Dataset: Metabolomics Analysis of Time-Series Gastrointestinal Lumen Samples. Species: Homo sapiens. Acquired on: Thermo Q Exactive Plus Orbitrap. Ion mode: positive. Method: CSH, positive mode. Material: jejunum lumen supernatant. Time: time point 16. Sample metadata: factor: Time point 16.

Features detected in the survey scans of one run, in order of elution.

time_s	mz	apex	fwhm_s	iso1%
23	146.0818	2.6e5	2	-
23	177.0553	2.4e5	3	-
23	568.2965	2.4e5	2	-
23	355.1045	2.2e5	3	-
23	257.1144	1.8e5	3	-
23	369.1192	1.7e5	6	-
23	274.1087	1.5e5	1	-
23	147.0447	1.4e5	6	-
23	280.2647	1.2e5	9	-
23	254.1033	1.1e5	2	-
24	413.2026	6.2e5	1	-
24	297.1547	5.8e5	2	-
24	166.0731	5.2e5	4	-
24	392.1334	3.1e5	1	-
24	296.1706	3.0e5	2	-
24	371.1914	2.3e5	1	-
24	352.1627	2.2e5	2	-
24	210.0772	2.2e5	2	-
24	347.1251	2.1e5	7	-
24	230.1035	1.8e5	3	-
24	490.1728	1.3e5	2	-
24	412.2113	1.2e5	2	-
24	229.1191	1.1e5	2	-
24	293.0578	5.6e5	3	-
24	293.1617	5.2e5	2	-
24	139.1236	5.1e5	7	-
24	269.1146	4.1e5	5	-
24	155.0546	3.9e5	2	-
24	144.1025	3.6e5	3	-
24	468.2513	3.5e5	2	-
24	275.1115	2.7e5	2	-
24	189.0742	2.6e5	2	-
24	252.0856	2.0e5	2	-
24	505.2434	1.7e5	3	-
24	187.1084	1.6e5	3	-
24	413.2678	1.5e5	2	-
24	203.0539	1.4e5	2	-
24	410.2034	1.2e5	2	-
25	362.9278	7.6e5	1	-
25	229.1557	7.4e5	5	-
25	196.0980	6.6e5	2	-
25	204.1028	6.5e5	2	-
25	266.1398	6.1e5	2	-
25	344.2294	5.9e5	4	-
25	305.1609	5.3e5	2	-
25	283.1762	5.1e5	4	-
25	182.0821	5.0e5	3	-
25	388.2559	4.8e5	4	-
25	280.1555	4.3e5	2	-
25	218.1523	4.3e5	2	-
25	160.1339	4.1e5	2	-
25	432.2821	3.9e5	5	-
25	258.1130	3.1e5	4	-
25	140.0686	3.1e5	2	-
25	476.3089	3.1e5	3	-
25	153.0665	2.9e5	3	-
25	157.0841	2.8e5	3	-
25	150.1131	2.6e5	2	-
25	166.1081	2.6e5	2	-
25	199.1085	2.5e5	2	-
25	231.0852	2.4e5	2	-
25	224.1289	2.3e5	3	-
25	213.1248	2.3e5	3	-
25	146.1182	2.1e5	2	-
25	222.1135	2.1e5	4	-
25	204.1240	2.0e5	4	-
25	220.0978	2.0e5	4	-
25	245.1010	1.9e5	3	-
25	284.2080	1.8e5	5	-
25	302.1410	1.8e5	6	-
25	226.1086	1.7e5	3	-
25	232.0978	1.7e5	4	-
25	315.0399	1.7e5	1	-
25	246.1135	1.6e5	4	-
25	218.0818	1.6e5	3	-
25	238.1083	1.5e5	4	-
25	254.1619	1.5e5	2	-
25	288.1244	1.4e5	4	-
25	300.1245	1.4e5	3	-
25	248.1290	1.4e5	2	-
25	365.1719	1.3e5	4	-
25	201.1241	1.3e5	2	-
25	252.1242	1.2e5	2	-
25	245.1120	1.2e5	2	-
25	224.0927	1.2e5	4	-
25	300.2031	8.7e5	4	-
25	212.1503	8.4e5	3	-
25	124.0763	8.2e5	2	-
25	168.1237	7.9e5	3	-
25	261.1126	5.8e5	2	-
25	233.0795	5.7e5	2	-
25	240.1815	5.2e5	4	-
25	140.0712	4.9e5	2	-
25	152.0227	4.8e5	2	-
25	139.0508	4.8e5	2	-
25	122.0969	4.6e5	4	-
25	216.1026	4.0e5	2	-
25	196.1559	3.9e5	3	-
25	244.0980	3.9e5	4	-
25	174.0920	3.6e5	3	-
25	154.0869	3.6e5	2	-
25	121.0401	3.2e5	2	-
25	205.0981	3.2e5	5	-
25	307.0704	3.2e5	2	-
25	208.0976	3.2e5	5	-
25	150.0919	2.9e5	3	-
25	164.1077	2.8e5	3	-
25	190.1447	2.6e5	3	-
25	208.1552	2.5e5	2	-
25	138.0919	2.4e5	5	-
25	269.0601	2.0e5	3	-
25	277.1065	2.0e5	2	-
25	134.1181	1.9e5	2	-
25	123.0558	1.9e5	4	-
25	158.1546	1.8e5	2	-
25	133.0865	1.8e5	3	-
25	272.1290	1.7e5	3	-
25	253.1172	1.7e5	2	-
25	190.0870	1.6e5	3	-
25	206.0819	1.5e5	2	-
25	140.0170	1.5e5	4	-
25	267.1333	1.3e5	3	-
25	284.1293	1.3e5	3	-
26	185.1292	4.2e5	4	-
26	178.1234	2.2e5	5	-
26	226.1422	5.6e5	2	-
26	225.1107	4.6e5	2	-
26	200.0746	4.2e5	3	-
26	174.1496	3.2e5	3	-
26	249.1587	2.6e5	2	-
26	454.2357	2.5e5	4	-
26	120.0813	2.4e5	4	-
26	248.0362	2.3e5	2	-
26	628.2528	1.8e5	3	-
26	295.1168	1.8e5	2	-
26	268.1646	1.4e5	3	-
27	214.0810	8.4e5	7	-
27	496.3115	6.2e5	2	27
27	536.3270	6.0e5	2	-
27	575.3222	5.3e5	2	-
27	133.3294	4.6e5	2	-
27	547.3636	4.3e5	7	37
27	746.3998	4.2e5	2	-
27	380.1177	3.4e5	2	-
27	269.1485	3.3e5	2	-
27	197.1292	3.3e5	4	-
27	497.2759	3.2e5	2	-
27	611.3439	3.1e5	2	-
27	559.3266	3.1e5	2	-
27	301.1547	3.0e5	3	-
27	208.0434	3.0e5	4	-
27	352.2338	2.8e5	3	-
27	565.3389	2.8e5	2	-
27	251.1386	2.7e5	2	-
27	594.3372	2.6e5	2	-
27	299.1486	2.6e5	4	-
27	561.3605	2.6e5	3	-
27	133.3326	2.4e5	2	-
27	331.1655	2.4e5	3	-
27	407.1655	2.1e5	2	-
27	501.2899	2.1e5	3	-
27	247.1661	2.0e5	2	-
27	283.1169	2.0e5	2	-
27	267.1218	1.9e5	2	-
27	341.1593	1.8e5	2	-
27	304.1670	1.6e5	2	-
27	549.3074	1.5e5	3	-
27	265.1552	1.2e5	3	-
27	297.1326	1.2e5	2	-
27	225.1238	1.2e5	3	-
27	592.2951	1.2e5	3	-
27	475.2934	8.6e5	3	-
27	351.1353	8.5e5	3	23
27	367.1301	7.7e5	3	25
27	226.0542	7.3e5	2	-
27	539.3249	6.9e5	4	36
27	453.3457	6.5e5	2	23
27	155.1072	6.3e5	2	-
27	490.2660	6.1e5	3	26
27	239.1188	5.9e5	3	-
27	269.1372	5.1e5	2	-
27	188.0714	4.8e5	6	-
27	329.1762	4.1e5	3	-
27	491.2298	4.1e5	2	-
27	158.1182	3.9e5	3	-
27	193.1445	3.7e5	2	-
27	183.1024	3.6e5	3	-
27	215.1398	3.6e5	3	-
27	142.1233	3.4e5	3	-
27	203.1398	3.4e5	2	-
27	318.1827	3.3e5	3	-
27	494.2964	3.1e5	3	-
27	331.1878	3.0e5	2	-
27	285.1324	3.0e5	2	-
27	309.1819	2.9e5	2	-
27	542.2990	2.9e5	3	-
27	238.1426	2.8e5	2	-
27	211.1449	2.7e5	3	-
27	609.3285	2.6e5	2	-
27	188.1078	2.2e5	3	-
